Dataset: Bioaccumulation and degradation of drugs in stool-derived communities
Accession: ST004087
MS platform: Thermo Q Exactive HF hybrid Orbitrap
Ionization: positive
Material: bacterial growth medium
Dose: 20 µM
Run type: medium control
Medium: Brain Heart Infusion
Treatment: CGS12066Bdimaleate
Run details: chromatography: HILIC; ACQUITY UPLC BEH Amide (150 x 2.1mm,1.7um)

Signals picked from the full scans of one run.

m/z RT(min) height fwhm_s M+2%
245.1285 1.73 8.3e5 7 -
92.0373 1.73 4.6e5 5 -
67.2772 1.73 4.3e5 4 -
83.0608 1.73 4.3e6 6 -
229.0973 1.73 1.2e6 6 -
296.0329 1.73 6.9e5 5 -
100.1124 1.74 2.6e6 6 -
522.1035 1.74 2.1e6 4 -
313.1619 1.74 1.3e6 3 -
268.0770 1.74 1.1e6 3 -
251.1758 1.74 6.9e5 3 -
309.2287 1.74 6.5e5 4 -
213.1347 1.74 5.6e5 5 -
193.0644 1.74 5.0e5 4 -
268.1174 1.75 2.8e6 5 -
98.5124 1.75 2.6e6 15 -
435.0822 1.75 1.6e6 4 -
589.1203 1.75 1.3e6 4 -
213.0869 1.75 1.2e6 3 -
201.0871 1.75 1.2e6 4 -
141.0006 1.75 8.0e5 41 -
327.0500 1.75 7.8e5 3 -
635.1622 1.75 5.8e5 3 -
195.1607 1.75 1.2e6 3 -
150.0585 1.75 5.8e5 6 -
113.7238 1.75 5.1e5 4 -
230.1442 1.76 4.0e6 3 -
113.7259 1.76 2.2e6 3 -
136.0482 1.76 1.2e6 4 -
255.0175 1.76 1.1e6 2 -
186.1237 1.76 8.3e5 4 -
100.0874 1.76 5.3e5 3 -
116.1436 1.77 2.6e6 17 -
440.1089 1.77 1.0e6 3 -
139.1230 1.77 6.8e5 24 -
127.0868 1.77 8.4e5 4 -
197.1397 1.77 7.6e5 2 -
102.0916 1.78 3.0e6 5 -
261.1447 1.78 1.3e6 3 -
360.1585 1.78 8.2e5 3 -
154.1057 1.78 4.8e5 2 -
89.0424 1.79 3.5e6 4 -
106.0689 1.79 2.4e6 4 -
292.1292 1.79 1.3e6 3 -
89.5073 1.79 6.7e5 9 -
195.1129 1.79 6.2e5 2 -
170.1289 1.80 6.7e5 3 -
207.2069 1.80 3.7e6 3 -
216.0856 1.80 2.4e6 28 -
312.1917 1.80 2.1e6 3 -
164.0566 1.80 9.9e5 2 -
247.1190 1.80 7.7e5 4 -
81.0340 1.81 2.8e6 3 -
60.0814 1.81 1.9e6 4 -
103.8083 1.82 1.7e6 4 -
158.0272 1.82 1.3e6 34 -
175.1193 1.82 7.1e5 13 -
302.5213 1.82 6.6e5 3 -
181.9883 1.82 6.0e5 14 -
103.8104 1.82 4.6e6 3 -
104.4074 1.82 1.6e6 4 -
112.0871 1.82 9.8e5 4 -
284.0330 1.82 5.3e5 2 -
215.0932 1.83 4.1e6 58 -
289.0121 1.83 8.0e5 2 -
72.0813 1.84 4.4e6 3 -
251.1756 1.84 2.1e6 2 -
142.1228 1.84 1.1e6 8 -
328.9154 1.84 7.5e5 3 -
427.2551 1.84 4.9e5 2 -
85.0765 1.84 4.5e6 2 -
114.0916 1.84 1.4e6 30 -
156.1021 1.84 1.1e6 3 -
107.0706 1.84 9.1e5 88 -
187.0867 1.84 8.3e5 2 -
147.1129 1.84 6.6e5 10 -
247.1079 1.84 5.3e5 5 -
128.0821 1.84 4.9e5 3 -
193.1086 1.84 3.4e5 6 -
214.1186 1.85 2.6e6 3 -
747.3719 1.85 2.5e6 4 -
285.1600 1.85 1.2e6 2 -
208.1810 1.85 1.1e6 2 -
485.3084 1.85 7.5e5 2 -
170.0925 1.85 5.1e5 3 -
243.1454 1.85 5.0e5 4 -
186.0762 1.86 2.5e6 4 -
180.1019 1.86 1.9e6 3 -
390.1763 1.86 8.0e5 3 -
221.1286 1.86 5.2e5 8 -
270.0950 1.86 4.8e5 3 -
156.0769 1.86 4.6e6 3 -
230.1025 1.86 4.1e6 4 -
90.0554 1.86 3.3e6 3 -
158.0926 1.86 1.8e6 3 -
469.2661 1.86 6.7e5 3 -
272.1605 1.86 5.0e5 6 -
510.2927 1.86 4.7e5 4 -
217.0644 1.86 4.0e5 3 -
98.0716 1.86 3.5e5 4 -
299.1757 1.86 3.4e5 2 -
197.1287 1.87 4.1e6 3 -
84.0813 1.87 4.0e6 7 -
151.0755 1.87 2.1e6 3 -
182.0813 1.87 1.0e6 5 -
272.1284 1.87 8.4e5 2 -
126.0552 1.87 7.8e5 27 -
313.2123 1.87 5.8e5 3 -
267.1708 1.87 5.2e5 3 -
212.0920 1.87 3.9e5 3 -
171.1130 1.87 3.7e5 3 -
248.1130 1.87 3.5e5 3 -
168.1021 1.88 1.6e6 3 -
212.1031 1.88 4.9e5 6 -
101.1076 1.88 4.6e5 3 -
198.1127 1.88 4.5e5 4 -
307.1444 1.88 4.4e5 3 -
329.1819 1.88 3.3e5 2 -
261.1237 1.89 8.8e5 3 -
367.1380 1.89 8.6e5 3 -
293.1136 1.89 8.2e5 3 -
489.3080 1.89 8.1e5 4 -
220.1083 1.89 7.5e5 2 -
487.2763 1.89 6.3e5 4 -
354.1663 1.89 5.6e5 5 -
100.1125 1.89 5.1e5 7 -
328.1870 1.89 5.0e5 4 -
181.0972 1.89 4.0e5 6 -
210.1320 1.89 3.8e5 4 -
244.2022 1.89 3.7e5 3 -
521.2247 1.89 3.6e5 2 -
231.0800 1.89 3.4e5 4 -
269.1862 1.89 4.0e6 6 -
90.0554 1.89 3.9e6 12 -
176.0919 1.89 1.3e6 4 -
264.1135 1.89 1.1e6 2 -
231.1340 1.89 1.1e6 8 -
378.2395 1.89 1.1e6 5 -
310.2128 1.89 8.0e5 3 -
457.3393 1.89 7.5e5 3 -
219.1130 1.89 7.1e5 4 -
651.3719 1.89 5.6e5 2 -
413.2399 1.89 4.2e5 5 -
129.0660 1.89 4.0e5 5 -
180.1132 1.89 3.5e5 3 -
237.1600 1.90 1.3e6 4 -
155.0817 1.90 1.2e6 2 -
271.1441 1.90 9.9e5 3 -
398.2402 1.90 9.6e5 4 -
416.3237 1.90 9.6e5 3 -
305.1499 1.90 8.8e5 3 -
127.0868 1.90 7.4e5 3 -
399.2242 1.90 7.2e5 7 -
347.1969 1.90 7.2e5 3 -
299.1968 1.90 6.2e5 3 -
586.3820 1.90 5.9e5 3 -
382.1838 1.90 5.9e5 2 -
331.1979 1.90 5.7e5 3 -
372.2247 1.90 5.1e5 3 -
343.1294 1.90 5.1e5 2 -
200.1031 1.90 4.8e5 3 -
150.0776 1.90 4.5e5 2 -
325.1872 1.90 4.1e5 3 -
275.1028 1.91 1.2e6 3 -
542.2829 1.91 9.3e5 3 -
520.2410 1.91 6.6e5 2 -
372.2130 1.91 4.9e5 5 -
624.2469 1.91 4.4e5 6 -
136.0759 1.91 3.6e5 4 -
273.1601 1.91 4.6e6 3 -
505.2300 1.91 2.2e6 3 -
324.2033 1.91 1.8e6 3 -
501.2717 1.91 1.1e6 2 -
455.3234 1.91 9.3e5 5 -
590.2839 1.91 6.4e5 3 -
274.1762 1.91 6.3e5 5 -
140.1072 1.91 5.9e5 3 -
196.1447 1.91 5.1e5 3 -
324.1292 1.91 5.0e5 4 -
256.1335 1.91 4.4e5 2 -
503.2534 1.91 4.3e5 3 -
84.0451 1.91 4.1e5 3 -
360.2133 1.91 3.5e5 4 -
120.0810 1.92 2.6e6 4 -
232.1545 1.92 2.5e6 3 -
153.0408 1.92 2.3e6 2 -
507.2821 1.92 2.0e6 3 -
169.2573 1.92 1.4e6 2 -
270.1451 1.92 1.1e6 4 -
287.1715 1.92 9.7e5 5 -
68.1300 1.92 9.3e5 3 -
329.0434 1.92 8.6e5 5 -
66.1159 1.92 8.4e5 3 -
568.2984 1.92 7.4e5 4 -
110.0604 1.92 6.7e5 3 -
266.1866 1.92 6.7e5 4 -
211.1079 1.92 6.6e5 5 -
337.2237 1.92 6.4e5 3 -
370.0698 1.92 6.2e5 5 -
113.0713 1.92 6.1e5 3 -
